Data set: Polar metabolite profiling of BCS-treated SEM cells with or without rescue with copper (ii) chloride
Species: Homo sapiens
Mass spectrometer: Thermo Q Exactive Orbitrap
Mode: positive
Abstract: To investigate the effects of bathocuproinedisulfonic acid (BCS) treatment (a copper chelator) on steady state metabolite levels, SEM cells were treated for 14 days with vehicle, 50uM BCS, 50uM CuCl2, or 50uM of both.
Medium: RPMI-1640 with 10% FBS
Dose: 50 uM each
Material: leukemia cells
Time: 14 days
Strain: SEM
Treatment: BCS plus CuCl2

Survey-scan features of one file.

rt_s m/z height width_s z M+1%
120 209.153 7.5e5 19 - -
120 209.060 7.4e5 10 - -
120 233.153 6.9e5 12 - -
120 817.645 6.1e5 22 - -
120 249.184 5.6e5 10 - -
120 219.174 5.6e5 10 - -
120 384.294 5.5e5 7 - -
120 117.091 5.3e5 7 - -
120 287.200 5.3e5 13 - -
120 255.159 5.1e5 9 - -
120 258.148 5.0e5 7 - -
120 256.154 4.9e5 7 - -
120 321.205 4.6e5 16 - -
120 277.179 4.4e5 25 - -
120 309.205 4.2e5 28 - -
120 608.388 4.1e5 15 - -
120 137.096 4.0e5 21 - -
120 289.179 3.6e5 18 - -
120 275.200 3.2e5 16 - -
120 223.169 3.0e5 10 - -
120 185.117 2.9e5 6 - -
120 121.101 2.8e5 7 - -
120 301.179 2.8e5 18 - -
120 109.101 2.8e5 28 - -
121 175.148 8.1e5 12 - -
121 303.194 7.2e5 15 - -
121 286.248 6.7e5 9 - -
121 256.227 4.7e5 13 - -
121 101.060 4.6e5 13 - -
121 349.200 4.5e5 31 - -
121 181.122 4.2e5 9 - -
121 235.154 3.9e5 6 - -
121 502.292 3.4e5 6 - -
121 139.112 3.4e5 21 - -
121 135.117 3.3e5 25 - -
121 294.205 3.3e5 15 - -
121 487.098 3.1e5 7 - -
121 508.375 3.0e5 12 - -
121 271.205 2.9e5 10 - -
121 179.106 2.8e5 15 - -
121 125.096 2.6e5 27 - -
121 269.174 2.5e5 9 - -
121 119.085 2.3e5 24 - -
121 297.169 2.3e5 7 - -
122 482.323 5.5e5 10 - -
122 588.242 4.9e5 9 - -
122 302.211 4.8e5 9 - -
122 352.247 4.4e5 15 - -
122 153.091 4.0e5 18 - -
122 259.169 4.0e5 13 - -
122 297.134 3.4e5 28 - -
122 326.252 3.4e5 6 - -
122 133.101 3.2e5 21 - -
122 347.184 2.8e5 22 - -
122 165.091 2.7e5 22 - -
122 221.138 2.4e5 6 - -
122 191.179 2.4e5 12 - -
122 237.148 2.3e5 12 - -
124 352.131 8.2e5 7 - -
124 219.101 6.7e5 22 - -
124 113.060 6.7e5 6 - -
124 330.336 6.2e5 13 - -
124 207.159 5.1e5 6 - -
124 574.263 4.8e5 9 - -
124 295.211 4.1e5 6 - -
124 312.114 4.1e5 30 - -
124 316.189 3.8e5 7 - -
124 272.222 3.7e5 6 - -
124 91.054 3.6e5 7 - -
124 281.139 3.3e5 30 - -
124 972.727 2.9e5 18 - -
124 247.088 2.6e5 110 - -
124 328.109 2.4e5 114 - -
124 242.175 2.2e5 9 - -
124 191.143 2.1e5 13 - -
125 169.086 6.2e5 16 - -
125 510.391 5.4e5 10 - -
125 283.165 5.4e5 9 - -
125 241.170 5.1e5 9 - -
125 114.037 5.0e5 6 - -
125 195.138 3.6e5 19 - -
125 537.212 3.6e5 15 - -
125 207.138 3.0e5 13 - -
125 139.075 2.8e5 22 - -
125 648.625 2.4e5 13 - -
127 123.080 7.3e5 21 - -
127 220.133 6.0e5 9 - -
127 473.082 5.8e5 13 - -
127 348.273 5.0e5 9 - -
127 252.060 4.4e5 7 - -
127 178.123 4.3e5 106 - -
127 572.246 3.3e5 10 - -
127 816.698 3.3e5 22 - -
127 397.163 3.2e5 12 - -
127 200.164 3.2e5 21 - -
127 519.201 3.1e5 10 - -
127 318.205 3.1e5 10 - -
127 189.091 2.8e5 13 - -
127 722.505 2.2e5 89 - -
128 331.153 5.2e5 12 - -
128 564.356 4.6e5 7 - -
128 230.117 3.7e5 9 - -
128 175.075 3.5e5 12 - -
128 380.035 3.3e5 6 - -
128 433.195 3.3e5 9 - -
128 191.128 2.8e5 16 - -
128 205.086 2.7e5 66 - -
128 576.279 2.0e5 7 - -
130 180.175 6.7e5 6 - -
130 183.102 6.7e5 12 - -
130 275.164 5.7e5 16 - -
130 309.126 5.3e5 7 - -
130 163.148 4.4e5 9 - -
130 181.159 4.3e5 9 - -
130 308.232 3.7e5 9 - -
130 178.159 3.6e5 107 - -
130 373.127 3.1e5 9 - -
130 227.164 2.9e5 6 - -
130 338.243 2.6e5 12 - -
130 199.169 2.4e5 33 - -
130 215.128 2.4e5 12 - -
130 494.323 2.4e5 7 - -
130 168.138 2.3e5 19 - -
130 249.148 2.1e5 15 - -
130 294.116 2.1e5 24 - -
130 974.742 1.9e5 19 - -
130 367.209 1.9e5 13 - -
130 238.089 1.7e5 9 - -
131 590.258 7.9e5 10 1 29
131 359.148 6.9e5 12 - -
131 274.274 6.0e5 13 - -
131 815.691 5.7e5 32 - -
131 395.994 5.5e5 9 - -
131 413.020 5.4e5 9 - -
131 346.155 4.3e5 7 - -
131 266.172 3.8e5 6 - -
131 297.184 3.8e5 15 - -
131 155.107 3.8e5 29 - -
131 208.170 3.5e5 13 - -
131 279.170 3.3e5 6 - -
131 149.117 3.0e5 9 - -
131 208.112 2.9e5 9 - -
131 269.185 2.4e5 9 - -
131 681.477 2.0e5 63 - -
131 491.039 1.8e5 6 - -
133 207.149 7.7e5 10 - -
133 299.075 7.1e5 9 - -
133 126.055 5.7e5 6 - -
133 184.052 4.5e5 7 - -
133 158.081 4.1e5 7 - -
133 391.137 3.9e5 7 - -
133 238.044 3.1e5 6 - -
133 179.070 2.9e5 18 - -
133 285.112 2.1e5 13 - -
133 225.196 1.8e5 6 - -
133 151.075 1.7e5 19 - -
134 517.121 7.0e5 9 - -
134 341.137 6.9e5 15 - -
134 223.154 4.3e5 7 - -
134 210.170 4.3e5 6 - -
134 300.289 3.1e5 13 - -
134 329.101 2.6e5 6 - -
134 217.086 2.4e5 10 - -
134 235.096 2.3e5 7 - -
134 234.149 1.8e5 76 - -
136 172.133 8.1e5 22 - -
136 208.133 6.8e5 9 - -
136 257.065 5.8e5 7 - -
136 152.128 4.7e5 7 - -
136 343.294 4.7e5 9 - -
136 165.112 4.4e5 9 - -
136 165.102 3.5e5 7 - -
136 156.138 3.5e5 13 - -
136 345.132 3.2e5 15 - -
136 347.111 2.9e5 18 - -
136 123.100 2.9e5 72 - -
136 73.065 2.8e5 10 - -
136 193.134 2.4e5 10 - -
136 239.055 2.2e5 7 - -
137 534.233 8.6e5 6 - -
137 516.008 6.5e5 7 - -
137 319.117 6.2e5 6 - -
137 354.237 5.9e5 9 - -
137 481.184 5.1e5 15 - -
137 249.134 4.9e5 7 - -
137 370.015 3.6e5 6 - -
137 131.049 3.0e5 7 - -
137 518.004 2.7e5 9 - -
137 343.116 2.6e5 6 - -
137 168.066 2.1e5 12 - -
137 177.055 1.9e5 19 - -
139 180.102 7.4e5 7 - -
139 313.967 6.6e5 6 - -
139 555.041 5.1e5 6 - -
139 179.128 4.9e5 7 - -
139 280.238 4.8e5 7 - -
139 184.060 4.5e5 7 - -
139 451.062 4.1e5 7 - -
139 219.057 3.8e5 6 - -
139 485.083 3.8e5 6 - -
